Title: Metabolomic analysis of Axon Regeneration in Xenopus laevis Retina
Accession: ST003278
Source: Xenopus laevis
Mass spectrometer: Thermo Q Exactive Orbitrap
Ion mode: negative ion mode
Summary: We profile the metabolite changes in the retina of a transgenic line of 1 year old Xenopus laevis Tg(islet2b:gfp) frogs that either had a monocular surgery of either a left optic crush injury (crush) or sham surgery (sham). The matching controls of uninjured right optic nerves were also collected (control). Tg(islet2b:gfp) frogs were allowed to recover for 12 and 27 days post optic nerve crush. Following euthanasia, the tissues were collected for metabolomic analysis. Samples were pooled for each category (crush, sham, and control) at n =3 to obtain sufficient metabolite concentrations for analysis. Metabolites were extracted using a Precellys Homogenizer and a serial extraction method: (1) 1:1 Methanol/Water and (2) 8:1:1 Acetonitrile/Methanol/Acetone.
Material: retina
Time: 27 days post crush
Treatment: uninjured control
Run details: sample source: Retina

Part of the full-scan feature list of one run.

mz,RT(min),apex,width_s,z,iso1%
236.7588,1.86,1.8e3,18,-,-
520.9103,1.86,1.7e3,10,-,-
185.8651,1.90,4.2e4,9,-,-
129.9747,1.90,3.4e4,6,-,-
209.8334,1.90,3.2e4,9,-,-
158.8458,1.90,2.9e4,4,-,-
68.9944,1.90,2.4e4,9,-,-
172.8671,1.90,2.4e4,9,-,-
197.8893,1.90,2.2e4,9,-,-
146.9377,1.90,2.1e4,9,-,-
316.9480,1.90,1.9e4,6,-,-
235.9259,1.90,1.8e4,6,-,-
188.8608,1.90,1.8e4,10,-,-
259.8163,1.90,1.7e4,9,-,-
146.9650,1.90,1.7e4,7,-,-
141.8671,1.90,1.6e4,10,-,-
207.9182,1.90,1.6e4,9,-,-
182.8960,1.90,1.5e4,6,-,-
135.9700,1.90,1.4e4,10,-,-
179.9021,1.90,1.3e4,9,-,-
264.9346,1.90,1.2e4,5,-,-
196.9465,1.90,1.1e4,5,-,-
119.9459,1.90,1.0e4,7,-,-
384.9357,1.90,9.7e3,6,-,-
197.8122,1.90,9.7e3,12,-,-
169.8732,1.90,9.0e3,7,-,-
118.0134,1.90,8.7e3,7,-,-
213.8827,1.90,8.7e3,8,-,-
249.0993,1.90,8.4e3,7,-,-
325.1845,1.90,8.4e3,6,-,-
126.8799,1.90,8.4e3,9,-,-
197.9627,1.90,8.2e3,5,-,-
173.0843,1.90,7.7e3,9,-,-
145.9408,1.90,7.6e3,7,-,-
98.9056,1.90,6.8e3,5,-,-
170.9435,1.90,6.4e3,7,-,-
188.9325,1.90,6.4e3,5,-,-
248.8870,1.90,6.3e3,9,-,-
196.8924,1.90,6.2e3,6,-,-
163.8461,1.90,6.1e3,7,-,-
372.1302,1.90,6.1e3,9,-,-
309.9583,1.90,6.0e3,7,-,-
452.9231,1.90,6.0e3,4,-,-
311.1689,1.90,5.9e3,4,-,-
215.8681,1.90,5.9e3,10,-,-
161.8490,1.90,5.9e3,12,-,-
159.8443,1.90,5.7e3,15,-,-
128.8770,1.90,5.7e3,6,-,-
84.9499,1.90,5.6e3,7,-,-
336.8590,1.90,5.6e3,14,-,-
203.8439,1.90,5.6e3,7,-,-
238.9316,1.90,5.5e3,7,-,-
332.9221,1.90,5.5e3,7,-,-
171.8702,1.90,5.4e3,10,-,-
181.8992,1.90,5.2e3,6,-,-
225.8970,1.90,5.1e3,9,-,-
206.9213,1.90,5.1e3,6,-,-
199.8097,1.90,5.0e3,9,-,-
362.1016,1.90,5.0e3,8,-,-
174.8642,1.90,4.8e3,8,-,-
172.0914,1.90,4.7e3,6,-,-
217.8651,1.90,4.6e3,10,-,-
104.9527,1.90,4.6e3,6,-,-
265.8510,1.90,4.4e3,6,-,-
145.9488,1.90,4.3e3,7,-,-
108.9344,1.90,4.1e3,6,-,-
325.8334,1.90,3.9e3,16,-,-
339.2002,1.90,3.9e3,7,-,-
178.9036,1.90,3.9e3,5,-,-
116.9274,1.90,3.3e3,13,-,-
288.0876,1.90,3.3e3,7,-,-
159.8592,1.90,3.3e3,13,-,-
183.8477,1.90,3.2e3,18,-,-
118.9296,1.90,3.2e3,8,-,-
240.8551,1.90,3.1e3,13,-,-
157.8622,1.90,3.1e3,19,-,-
265.8773,1.90,3.1e3,12,-,-
253.7726,1.90,3.1e3,6,-,-
498.7843,1.90,3.0e3,14,-,-
275.8242,1.90,3.0e3,6,-,-
306.9193,1.90,3.0e3,13,-,-
253.8268,1.90,2.9e3,9,-,-
146.9074,1.90,2.8e3,9,-,-
154.9227,1.90,2.8e3,5,-,-
182.8993,1.90,2.7e3,10,-,-
124.9539,1.90,2.7e3,29,-,-
174.9553,1.90,2.7e3,10,-,-
89.0231,1.90,2.6e3,12,-,-
316.8013,1.90,2.6e3,8,-,-
267.9530,1.90,2.3e3,15,-,-
153.8991,1.90,2.3e3,5,-,-
326.9037,1.90,2.3e3,10,-,-
130.9567,1.90,2.2e3,8,-,-
333.9384,1.90,2.1e3,10,-,-
125.8718,1.90,1.8e3,15,-,-
129.0546,1.90,1.7e3,10,-,-
139.0009,1.91,3.8e4,5,-,-
170.8701,1.91,3.6e4,9,-,-
196.8108,1.91,3.2e4,14,-,-
164.0040,1.91,2.3e4,8,-,-
123.9010,1.91,2.1e4,16,-,-
159.8685,1.91,2.0e4,16,-,-
220.8139,1.91,1.9e4,19,-,-
218.8168,1.91,1.9e4,32,-,-
190.9999,1.91,1.8e4,18,-,-
227.7936,1.91,1.7e4,17,-,-
307.9608,1.91,1.2e4,9,-,-
244.8067,1.91,1.1e4,18,-,-
222.8110,1.91,7.2e3,10,-,-
177.8441,1.91,4.8e3,9,-,-
314.7292,1.91,3.2e3,17,-,-
181.8367,1.91,2.4e3,10,-,-
144.9908,1.93,1.4e4,31,-,-
182.8099,1.93,5.5e3,6,-,-
312.7313,1.93,5.3e3,9,-,-
331.6553,1.93,3.7e3,7,-,-
310.7335,1.93,3.5e3,5,-,-
195.8165,1.93,3.1e3,9,-,-
197.7784,1.93,2.0e3,8,-,-
333.6529,1.95,2.0e3,6,-,-
137.0081,1.98,2.6e4,7,-,-
135.9699,1.98,1.1e4,4,-,-
78.9175,1.98,6.1e3,8,-,-
400.9096,1.98,3.2e3,14,-,-
789.4229,1.98,2.3e3,19,-,-
113.9880,2.00,1.7e4,7,-,-
194.9880,2.00,1.1e4,24,-,-
169.8328,2.00,4.8e3,41,-,-
82.9706,2.03,4.1e4,6,-,-
186.0013,2.03,3.8e4,4,1,7
182.8098,2.03,3.8e4,4,-,-
191.8545,2.03,3.6e4,5,-,-
138.8591,2.03,3.4e4,5,-,-
157.8703,2.03,3.0e4,7,-,-
198.8079,2.03,2.9e4,23,-,-
189.9309,2.03,2.8e4,3,-,-
201.8211,2.03,2.6e4,4,-,-
164.0040,2.03,2.5e4,9,-,-
144.9908,2.03,1.9e4,5,-,-
254.0121,2.03,1.9e4,7,-,-
126.9212,2.03,1.5e4,4,-,-
138.0046,2.03,1.5e4,7,-,-
178.8797,2.03,1.0e4,50,-,-
105.9592,2.03,1.0e4,17,-,-
231.9314,2.03,9.2e3,4,-,-
203.8192,2.03,7.3e3,4,-,-
258.9159,2.03,6.9e3,4,-,-
263.1151,2.03,6.6e3,9,-,-
196.9464,2.03,6.4e3,4,-,-
180.8778,2.03,5.2e3,20,-,-
177.8648,2.03,4.9e3,55,-,-
127.8962,2.03,4.7e3,4,-,-
276.7138,2.03,4.5e3,5,-,-
115.0025,2.03,4.0e3,4,-,-
179.8617,2.03,3.5e3,16,-,-
194.9237,2.03,2.9e3,15,-,-
231.8129,2.03,2.4e3,5,-,-
111.0188,2.03,2.4e3,13,-,-
315.7341,2.03,2.0e3,23,-,-
87.7123,2.03,2.0e3,40,-,-
789.3926,2.03,1.8e3,8,-,-
142.8957,2.05,2.0e4,7,-,-
167.8359,2.05,6.5e3,29,-,-
242.7582,2.05,6.2e3,25,-,-
244.7556,2.05,6.2e3,21,-,-
247.7494,2.05,6.2e3,20,-,-
195.8056,2.05,6.1e3,14,-,-
251.7868,2.05,4.7e3,18,-,-
187.8937,2.05,4.4e3,34,-,-
258.8295,2.05,4.2e3,4,-,-
264.7645,2.05,4.1e3,5,-,-
278.7115,2.05,2.9e3,22,-,-
87.7101,2.05,2.7e3,8,-,-
253.0176,2.05,2.6e3,24,-,-
248.7407,2.05,2.5e3,5,-,-
253.7841,2.05,2.2e3,17,-,-
313.7364,2.05,2.2e3,10,-,-
121.9120,2.05,2.1e3,13,-,-
91.8758,2.05,1.8e3,14,-,-
201.8211,2.10,1.7e4,5,-,-
100.9038,2.10,3.3e3,20,-,-
171.8310,2.10,1.8e3,36,-,-
160.8378,2.12,2.0e3,17,-,-
82.9528,2.16,3.8e4,12,-,-
124.9233,2.16,3.3e4,12,-,-
126.9212,2.16,3.1e4,5,-,-
226.7606,2.16,3.1e4,18,-,-
80.9155,2.16,2.2e4,10,-,-
78.9175,2.16,2.1e4,4,-,-
235.9259,2.16,1.6e4,12,-,-
315.6937,2.16,1.3e4,13,-,-
102.9556,2.16,1.2e4,6,-,-
135.0037,2.16,1.2e4,10,-,-
182.8960,2.16,1.1e4,10,-,-
146.9650,2.16,1.1e4,10,-,-
224.8032,2.16,1.1e4,4,-,-
196.9465,2.16,1.0e4,7,-,-
105.9592,2.16,9.8e3,7,-,-
192.9283,2.16,9.7e3,10,-,-
241.8989,2.16,9.6e3,8,-,-
351.9108,2.16,9.2e3,18,-,-
325.1845,2.16,8.8e3,7,-,-
207.9182,2.16,8.3e3,8,-,-
119.9459,2.16,7.9e3,14,-,-
188.9325,2.16,7.6e3,13,-,-
144.8926,2.16,7.1e3,39,-,-
258.8295,2.16,6.5e3,9,-,-
212.8843,2.16,6.1e3,7,-,-
349.9128,2.16,6.0e3,17,-,-
197.9627,2.16,5.7e3,8,-,-
240.7607,2.16,5.6e3,14,-,-
197.8133,2.16,5.2e3,12,-,-
167.8507,2.16,5.2e3,10,-,-
260.8275,2.16,4.8e3,13,-,-
248.7409,2.16,4.6e3,5,-,-
225.8971,2.16,4.4e3,12,-,-
181.8992,2.16,4.0e3,16,-,-
245.9473,2.16,4.0e3,15,-,-
194.9237,2.16,3.5e3,12,-,-
249.7891,2.16,3.5e3,20,-,-
144.8534,2.16,3.5e3,12,-,-
163.8461,2.16,3.0e3,14,-,-
291.7001,2.16,2.5e3,16,-,-
148.9049,2.16,2.4e3,32,-,-
178.9036,2.16,2.4e3,7,-,-
299.7718,2.16,1.9e3,10,-,-
190.8417,2.16,1.8e3,17,-,-
125.8718,2.16,1.8e3,8,-,-
322.6615,2.16,1.8e3,13,-,-
230.9859,2.16,1.7e3,8,-,-
188.8608,2.19,9.6e3,12,-,-
258.9161,2.19,7.5e3,9,-,-
136.9088,2.19,7.4e3,7,-,-
126.8799,2.19,6.3e3,12,-,-
170.9434,2.19,6.2e3,5,-,-
145.9408,2.19,5.0e3,13,-,-
268.7771,2.19,4.5e3,8,-,-
311.1690,2.19,4.3e3,12,-,-
128.8770,2.19,4.0e3,14,-,-
202.7957,2.19,3.7e3,7,-,-
216.8178,2.19,3.0e3,14,-,-
214.8199,2.19,3.0e3,16,-,-
262.7668,2.19,2.9e3,10,-,-
400.9096,2.19,2.9e3,8,-,-
274.7160,2.19,2.5e3,9,-,-
87.7164,2.19,2.0e3,21,-,-
208.7861,2.21,4.2e4,10,-,-
285.7078,2.21,4.2e4,17,-,-
287.7054,2.21,4.1e4,18,-,-
248.9604,2.21,3.4e4,7,-,-
128.9585,2.21,3.2e4,10,-,-
254.0122,2.21,3.1e4,14,-,-
252.0142,2.21,3.0e4,14,-,-
255.8221,2.21,3.0e4,17,-,-
164.0040,2.21,2.5e4,7,-,-
199.8230,2.21,2.4e4,14,-,-
311.6977,2.21,2.4e4,14,-,-
313.6958,2.21,2.3e4,18,-,-
135.9700,2.21,2.2e4,10,-,-
142.8957,2.21,2.2e4,13,-,-
129.9747,2.21,2.1e4,7,-,-
190.9999,2.21,2.0e4,35,-,-
316.9480,2.21,1.9e4,7,-,-
283.7098,2.21,1.7e4,17,-,-
159.8685,2.21,1.5e4,4,-,-
289.7029,2.21,1.5e4,17,-,-
235.8053,2.21,1.4e4,8,-,-
237.7649,2.21,1.3e4,21,-,-
114.0163,2.21,1.3e4,8,-,-
422.2305,2.21,1.0e4,8,-,-
246.8049,2.21,9.9e3,29,-,-
173.0843,2.21,9.2e3,7,-,-
309.6997,2.21,8.2e3,13,-,-
250.7389,2.21,7.7e3,13,-,-
264.9346,2.21,7.1e3,10,-,-
210.7832,2.21,6.5e3,13,-,-
332.9221,2.21,6.0e3,9,-,-
384.9358,2.21,6.0e3,9,-,-
252.7367,2.21,5.2e3,9,-,-
188.8435,2.21,5.1e3,20,-,-
290.7546,2.21,4.4e3,19,-,-
238.9315,2.21,4.1e3,9,-,-
204.7933,2.21,3.9e3,8,-,-
358.6789,2.21,3.5e3,26,-,-
108.9344,2.21,3.2e3,9,-,-
186.8455,2.21,3.2e3,20,-,-
329.6574,2.21,3.2e3,18,-,-
229.8150,2.21,2.8e3,12,-,-
257.9191,2.21,2.7e3,12,-,-
408.1792,2.21,2.7e3,15,-,-
171.8469,2.21,2.4e3,10,-,-
299.7202,2.21,2.3e3,6,-,-
520.9106,2.21,2.1e3,7,-,-
254.7340,2.21,1.7e3,12,-,-
123.9010,2.23,3.2e4,14,-,-
189.9310,2.23,3.0e4,10,-,-
186.1030,2.23,2.0e4,13,-,-
146.9377,2.23,1.7e4,12,-,-
300.0967,2.23,1.4e4,16,-,-
138.0046,2.23,1.1e4,9,-,-
179.9021,2.23,1.0e4,12,-,-
144.8939,2.23,8.9e3,18,-,-
277.1307,2.23,8.0e3,19,-,-
152.9246,2.23,5.7e3,12,-,-
169.8487,2.23,5.2e3,23,-,-
161.8749,2.23,5.0e3,12,-,-
210.8836,2.23,4.6e3,14,-,-
834.5091,2.23,4.6e3,12,1,52
301.7694,2.23,4.3e3,14,-,-
166.0037,2.23,4.2e3,15,-,-
250.1116,2.23,3.9e3,23,-,-
195.8152,2.23,3.8e3,8,-,-
353.9086,2.23,3.5e3,13,-,-
273.7417,2.23,3.5e3,7,-,-
238.8581,2.23,3.2e3,8,-,-
165.9021,2.23,2.6e3,19,-,-
146.9072,2.23,2.5e3,5,-,-
87.7131,2.23,2.4e3,36,-,-
315.1158,2.23,2.2e3,16,-,-
84.9499,2.24,1.3e4,10,-,-
78.9176,2.24,1.2e4,7,-,-
309.9584,2.24,4.4e3,10,-,-
275.8242,2.24,4.3e3,12,-,-
243.8992,2.24,3.3e3,10,-,-
112.9960,2.24,2.3e3,6,-,-
292.7528,2.24,2.2e3,22,-,-
68.9944,2.28,3.1e4,24,-,-
180.8990,2.28,2.4e4,6,-,-
144.9908,2.28,1.9e4,19,-,-
137.0081,2.28,1.8e4,3,-,-
231.9315,2.28,1.2e4,12,-,-
203.8193,2.28,1.2e4,15,-,-
173.0843,2.28,1.2e4,9,-,-
259.8163,2.28,1.1e4,17,-,-
105.9592,2.28,1.1e4,8,-,-
125.8980,2.28,9.8e3,10,-,-
195.8055,2.28,5.2e3,8,-,-
288.0880,2.28,4.9e3,12,-,-
383.1573,2.28,4.5e3,14,-,-
255.0155,2.28,4.0e3,12,-,-
139.8959,2.28,3.3e3,15,-,-
87.7146,2.28,2.9e3,5,-,-
179.8412,2.28,2.5e3,8,-,-
194.0123,2.28,2.5e3,13,-,-
174.9553,2.28,2.4e3,13,-,-
337.0814,2.28,2.2e3,15,-,-
267.9530,2.28,2.1e3,8,-,-
209.0612,2.28,2.1e3,10,-,-
131.0346,2.28,1.7e3,18,-,-
82.9528,2.30,3.9e4,7,-,-
82.9706,2.37,3.8e4,17,-,-
107.9927,2.37,3.4e4,4,-,-
123.9010,2.37,2.8e4,17,-,-
180.9724,2.37,2.7e4,3,-,-
186.0013,2.37,2.7e4,8,-,-
182.8099,2.37,2.6e4,7,-,-
84.9499,2.37,2.2e4,8,-,-
93.0067,2.37,1.9e4,4,-,-
135.9700,2.37,1.6e4,17,-,-
142.8957,2.37,1.4e4,9,-,-
80.9155,2.37,1.2e4,4,-,-
105.9592,2.37,9.5e3,15,-,-
138.0046,2.37,8.6e3,21,-,-
78.9176,2.37,8.5e3,7,-,-
197.8025,2.37,7.0e3,9,-,-
118.0135,2.37,6.0e3,4,-,-
196.9464,2.37,5.4e3,12,-,-
172.0833,2.37,5.2e3,8,-,-
229.7908,2.37,4.1e3,20,-,-
146.8909,2.37,4.1e3,4,-,-
105.0181,2.37,3.6e3,6,-,-
199.7990,2.37,3.4e3,7,-,-
288.7565,2.37,2.9e3,23,-,-
332.1229,2.37,2.5e3,8,-,-
836.5238,2.37,2.4e3,19,1,60
486.0683,2.37,1.9e3,10,-,-
198.8079,2.38,2.5e4,12,-,-
162.8349,2.38,2.3e3,12,-,-
112.9887,2.38,1.9e3,7,-,-
146.9073,2.42,4.1e3,10,-,-
87.7149,2.42,2.2e3,12,-,-
186.1030,2.44,2.2e4,10,-,-
173.0842,2.44,1.0e4,4,-,-
146.9377,2.45,8.6e3,4,-,-
172.0908,2.45,5.6e3,21,-,-
127.8962,2.45,4.5e3,26,-,-
273.8273,2.45,3.9e3,5,-,-
100.9038,2.45,3.2e3,13,-,-
135.0748,2.45,1.9e3,10,-,-
87.7114,2.45,1.9e3,18,-,-
162.9815,2.47,3.7e4,17,-,-
139.0009,2.47,3.0e4,7,-,-
68.9944,2.47,2.2e4,6,-,-
125.8992,2.47,1.3e4,26,-,-
180.8779,2.47,4.6e3,18,-,-
789.4085,2.47,2.2e3,5,-,-
296.9815,2.49,2.3e3,16,-,-
87.7107,2.49,2.0e3,8,-,-
135.0299,2.51,5.2e3,3,-,-
195.8040,2.51,2.0e3,13,-,-
